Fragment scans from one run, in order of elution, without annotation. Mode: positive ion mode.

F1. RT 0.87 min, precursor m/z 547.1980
233.074:101 234.079:21 337.104:999 338.106:173 339.088:23 339.122:24

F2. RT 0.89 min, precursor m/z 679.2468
337.103:440 338.104:118 365.134:999 366.017:25 366.076:22 366.142:129 367.149:36

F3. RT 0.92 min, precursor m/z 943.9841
319.935:35 337.108:34 340.916:53 349.988:40 369.973:13 384.980:45 395.875:32 406.946:51 438.955:57 509.899:53 525.160:28 566.748:38 577.282:28 598.233:19 627.989:19 664.341:47 901.981:43 907.243:56 943.977:999

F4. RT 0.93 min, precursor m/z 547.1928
233.076:116 337.102:999 338.048:29 338.107:174 339.109:36

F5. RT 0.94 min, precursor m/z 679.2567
337.104:385 338.105:110 365.069:38 365.135:999 366.085:20 366.131:181 367.135:39

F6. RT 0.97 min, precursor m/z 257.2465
163.029:139 163.083:221 173.071:82 175.109:111 205.044:94 233.989:113 235.079:96 238.218:201 239.135:158 247.084:199 257.247:999

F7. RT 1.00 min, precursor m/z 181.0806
96.090:283 121.102:147 137.132:195 139.967:231 140.961:209 141.964:147 155.073:132 158.974:261 181.083:999

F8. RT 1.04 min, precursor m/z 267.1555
98.084:200 153.089:746 155.105:999 176.992:719 209.112:559 215.016:280 240.873:160 244.963:666 244.998:639 245.044:200 245.999:626 263.048:639 265.249:599

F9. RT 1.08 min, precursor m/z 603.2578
95.091:63 259.098:49 261.104:352 261.253:32 262.089:79 285.053:45 295.043:28 308.206:66 321.196:62 337.108:216 337.205:75 338.105:45 338.204:53 339.210:146 348.337:23 365.002:58 365.054:66 365.088:192 365.129:999 366.106:36 366.144:190 367.060:55 367.146:105 388.169:76 389.026:41 391.023:48 411.913:55 428.172:84 545.312:23

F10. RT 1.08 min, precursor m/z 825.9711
236.956:122 243.887:229 245.887:164 247.881:133 253.955:139 281.881:105 295.875:96 315.892:88 327.199:119 336.871:136 337.886:164 376.921:130 397.026:167 443.115:76 447.922:108 449.900:93 469.922:85 474.934:93 484.109:156 504.256:125 511.068:181 511.283:96 523.762:232 528.994:105 541.195:164 559.891:130 569.242:147 582.844:113 582.920:130 590.050:105 629.144:116 674.937:76 711.889:113 821.982:102 822.034:82 825.977:999

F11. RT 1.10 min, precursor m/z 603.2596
77.032:30 160.981:70 163.057:61 198.019:73 209.082:91 231.070:61 243.067:83 261.059:83 261.104:535 262.118:61 279.150:94 293.143:93 309.030:68 320.035:66 337.091:230 338.102:71 339.131:75 339.224:75 356.995:53 358.241:68 362.229:53 365.016:66 365.064:85 365.136:999 365.182:65 365.895:96 366.098:61 366.143:154 396.049:61 431.138:68 446.106:111 546.238:53 567.661:30 585.458:61

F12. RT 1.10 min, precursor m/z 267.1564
167.110:145 168.116:163 193.047:126 221.182:275 227.148:152 245.038:126 249.196:100 251.176:163 265.244:115 267.158:999

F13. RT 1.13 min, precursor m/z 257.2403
86.093:300 97.089:139 103.088:110 105.035:387 106.038:329 111.083:208 115.071:300 120.979:242 149.068:341 159.130:300 163.046:133 163.073:999 164.076:387 169.162:179 173.149:329 177.150:214 181.157:208 239.112:329 239.148:381 241.157:341 242.183:266 247.085:346

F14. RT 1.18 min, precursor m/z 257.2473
121.103:225 149.060:221 163.072:751 164.132:236 170.929:201 192.131:310 200.244:43 229.046:116 239.126:139 241.191:132 247.085:221 249.103:166 254.907:70 257.246:999

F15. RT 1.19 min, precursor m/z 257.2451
84.959:406 87.107:368 145.123:368 163.022:549 163.067:949 164.082:999 173.144:225 200.179:281 203.079:106 215.030:218 220.192:318 226.128:119 228.986:356 235.090:218 238.205:212

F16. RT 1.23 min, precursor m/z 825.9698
246.882:257 252.939:123 263.903:182 266.881:157 274.970:118 315.382:43 318.911:93 319.931:80 320.905:59 337.122:50 337.898:187 337.931:123 356.171:109 357.883:132 366.057:96 373.848:96 374.885:86 429.875:77 433.252:77 467.922:93 512.325:77 544.930:134 558.930:86 561.884:77 579.886:82 579.937:91 596.314:61 599.907:80 632.292:68 693.925:100 693.962:114 694.940:105 822.022:196 823.030:64 823.361:73 825.963:999

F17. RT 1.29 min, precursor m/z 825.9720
176.979:79 228.885:97 243.893:104 245.823:87 245.893:143 253.937:89 337.087:79 337.289:82 337.900:69 339.027:44 339.860:46 353.916:82 355.909:74 357.872:158 363.963:61 366.140:100 439.990:44 469.919:72 489.935:46 508.834:46 523.964:84 530.957:62 541.194:66 543.385:77 571.252:54 579.857:84 579.938:56 581.938:67 619.429:39 651.266:41 693.907:95 693.956:89 695.849:54 815.526:84 822.014:61 825.964:999

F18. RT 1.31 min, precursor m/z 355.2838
222.051:695 238.071:565 258.102:753 265.212:492 267.167:767 325.175:608 353.384:999

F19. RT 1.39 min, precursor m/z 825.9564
83.022:134 217.075:140 225.116:128 225.916:212 244.880:161 245.861:161 245.900:248 247.895:104 263.899:191 265.894:149 268.085:78 337.933:137 338.005:245 359.887:125 365.022:101 365.070:134 423.901:78 442.953:119 447.195:128 449.922:197 451.903:125 469.870:140 469.939:149 529.125:146 549.033:101 557.222:140 581.915:122 581.941:152 615.073:107 655.312:98 693.918:110 694.855:137 694.969:191 765.156:81 821.963:113 825.961:999

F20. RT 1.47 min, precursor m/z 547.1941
233.079:126 234.082:43 337.023:32 337.102:999 338.110:213 339.107:48

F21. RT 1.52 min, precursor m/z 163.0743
105.027:250 108.064:19 111.082:40 121.078:78 163.071:999

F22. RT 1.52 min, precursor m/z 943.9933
141.873:284 179.013:449 267.057:568 337.072:202 337.115:999 389.897:174 390.946:257 416.966:376 480.486:394 489.892:257 495.126:321 505.273:165 543.079:449 545.893:311 546.952:302 558.018:229 562.529:165 566.901:192 590.806:174 657.933:330 663.255:366 664.316:421 677.951:128 689.394:366 723.221:183 733.172:257 876.892:366 902.012:889 933.984:211 941.484:366

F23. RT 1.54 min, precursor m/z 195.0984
95.086:68 124.122:76 149.960:132 164.950:68 177.035:107 178.996:56 195.098:999

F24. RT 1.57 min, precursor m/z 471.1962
137.029:45 167.064:121 233.042:121 233.074:670 259.086:166 260.042:151 261.064:107 261.112:999 262.089:194 262.118:218 272.199:64 340.109:118 371.204:36 429.826:137

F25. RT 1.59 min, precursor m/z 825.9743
165.914:64 186.966:110 229.169:53 236.961:110 243.892:106 244.876:96 263.899:73 265.837:73 266.875:90 272.934:44 283.010:113 333.910:101 337.109:129 356.885:138 378.903:55 428.967:57 435.052:64 447.914:90 463.096:149 563.972:83 581.919:117 582.930:57 583.901:48 595.218:55 609.276:135 621.538:53 637.250:67 637.966:57 666.976:57 693.657:113 693.946:122 694.946:60 755.245:87 822.995:90 824.010:78 825.966:999

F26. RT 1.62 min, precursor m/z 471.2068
179.004:157 231.101:153 233.002:202 233.078:463 234.089:153 234.250:30 260.956:84 261.076:394 261.103:999 262.114:317 263.791:66 298.234:101 335.260:113 337.110:133 339.189:118 342.218:106 384.104:66 405.221:98 427.083:140 469.114:81

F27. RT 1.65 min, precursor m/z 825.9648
212.910:90 233.064:111 245.894:149 261.011:95 263.897:190 265.894:152 330.873:90 337.025:171 337.089:119 337.205:125 337.896:87 338.896:100 339.899:128 365.140:138 371.060:163 407.048:168 418.184:133 428.135:152 451.900:141 465.131:87 467.547:103 467.910:130 468.251:103 481.244:92 513.095:100 555.230:92 581.934:261 582.916:95 693.911:90 694.942:133 695.934:209 711.952:242 819.153:90 822.045:90 823.917:160 825.963:999

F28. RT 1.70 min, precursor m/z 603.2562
97.099:100 233.063:77 237.746:25 261.061:30 261.113:232 262.087:88 262.113:37 265.058:59 267.039:43 289.960:65 291.121:44 337.056:66 337.113:183 338.112:147 339.217:51 340.215:67 356.189:22 357.247:76 359.169:82 365.034:65 365.139:999 366.102:80 366.143:251 409.032:43 409.063:66 410.069:52 415.033:22 421.129:40 431.081:77 481.290:59 541.280:66 601.187:62 601.446:43

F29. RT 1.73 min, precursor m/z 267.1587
101.117:119 123.116:265 160.979:232 169.084:423 171.093:351 197.013:298 199.060:390 214.997:198 215.021:225 235.100:311 245.049:450 249.135:271 250.125:212 265.197:278 267.156:999

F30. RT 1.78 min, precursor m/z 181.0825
85.056:52 85.101:114 105.030:133 135.111:163 147.120:176 148.967:117 157.971:126 163.063:133 164.028:191 177.958:157 177.981:89 181.086:999

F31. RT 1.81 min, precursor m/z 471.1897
158.066:55 233.073:282 247.049:62 253.971:32 261.044:81 261.084:477 261.109:999 262.104:225 315.123:138 337.093:50 339.202:27 428.092:73 433.128:42 469.206:44 469.259:44 469.292:73

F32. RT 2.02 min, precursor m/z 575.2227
105.034:39 217.080:37 225.155:44 233.025:56 233.084:107 261.003:42 261.044:75 261.110:346 262.122:103 322.216:31 333.207:23 337.031:22 337.101:999 338.064:56 338.105:159 339.091:26 339.222:48 365.132:860 366.067:78 366.143:393 367.145:101 367.990:21 368.135:24 368.168:42 402.138:22 477.102:29 526.080:22 532.269:22 565.980:22

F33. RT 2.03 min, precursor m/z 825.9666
153.991:155 232.918:120 233.969:208 245.885:96 247.889:125 263.885:104 263.932:136 315.042:112 317.915:64 319.936:158 333.909:67 335.910:150 337.112:118 339.209:77 343.933:131 351.915:144 355.869:85 380.899:83 423.074:115 429.899:184 454.948:104 481.304:123 519.886:80 529.151:110 559.332:139 581.915:69 611.942:80 615.305:158 621.959:85 635.319:91 656.878:56 693.875:67 693.944:291 695.834:61 732.383:48 825.968:999

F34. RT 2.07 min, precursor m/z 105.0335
104.837:128 105.011:194 105.035:999

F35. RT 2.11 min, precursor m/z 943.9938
233.080:49 324.931:41 331.147:48 337.077:54 338.102:23 357.004:37 357.226:34 365.113:34 365.148:47 381.969:32 392.967:35 435.972:36 451.997:41 489.255:29 513.120:28 545.955:67 630.452:52 631.275:33 633.323:42 639.106:64 657.980:32 660.192:25 711.318:33 789.951:28 827.348:26 922.033:35 933.963:24 943.993:999

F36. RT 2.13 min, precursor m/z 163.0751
105.035:318 125.004:43 163.072:999

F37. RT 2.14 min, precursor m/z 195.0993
170.969:189 195.098:999

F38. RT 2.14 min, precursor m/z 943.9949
175.988:63 235.102:38 269.952:32 316.159:57 320.925:29 361.781:32 362.082:32 362.803:20 363.780:20 428.061:36 453.933:41 489.046:26 545.870:20 547.788:36 565.981:31 566.941:44 618.967:22 621.892:18 629.192:30 633.129:20 633.226:29 634.323:22 637.174:40 663.371:42 664.210:27 680.882:25 716.574:22 739.966:14 790.003:27 810.744:32 836.643:20 884.923:10 901.970:33 929.820:17 941.512:38 943.990:999

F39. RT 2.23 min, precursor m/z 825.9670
160.992:139 227.895:100 245.899:78 254.941:93 263.887:74 269.822:100 295.909:59 321.905:72 327.027:154 327.207:91 329.972:141 335.982:48 337.840:54 337.914:67 339.890:126 375.932:80 391.912:80 422.881:65 423.096:78 449.916:106 467.913:104 469.901:97 471.873:56 515.916:76 561.931:67 581.927:273 582.926:95 583.888:115 659.971:74 677.957:82 693.953:69 695.917:56 711.889:91 768.440:72 821.845:48 825.955:999

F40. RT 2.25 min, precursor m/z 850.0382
230.925:181 247.938:208 297.935:181 319.931:175 331.224:142 337.051:162 337.108:122 340.785:69 368.970:105 416.736:171 422.113:198 431.925:105 451.872:181 512.906:46 534.485:46 544.944:92 563.978:73 564.963:119 566.957:76 567.282:105 569.352:145 629.275:92 634.822:122 642.230:112 652.269:139 675.980:145 676.968:102 695.961:129 808.004:999 808.890:112 808.993:300 809.957:162 832.157:96 847.809:198 847.932:145 848.530:162

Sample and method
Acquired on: maXis
Study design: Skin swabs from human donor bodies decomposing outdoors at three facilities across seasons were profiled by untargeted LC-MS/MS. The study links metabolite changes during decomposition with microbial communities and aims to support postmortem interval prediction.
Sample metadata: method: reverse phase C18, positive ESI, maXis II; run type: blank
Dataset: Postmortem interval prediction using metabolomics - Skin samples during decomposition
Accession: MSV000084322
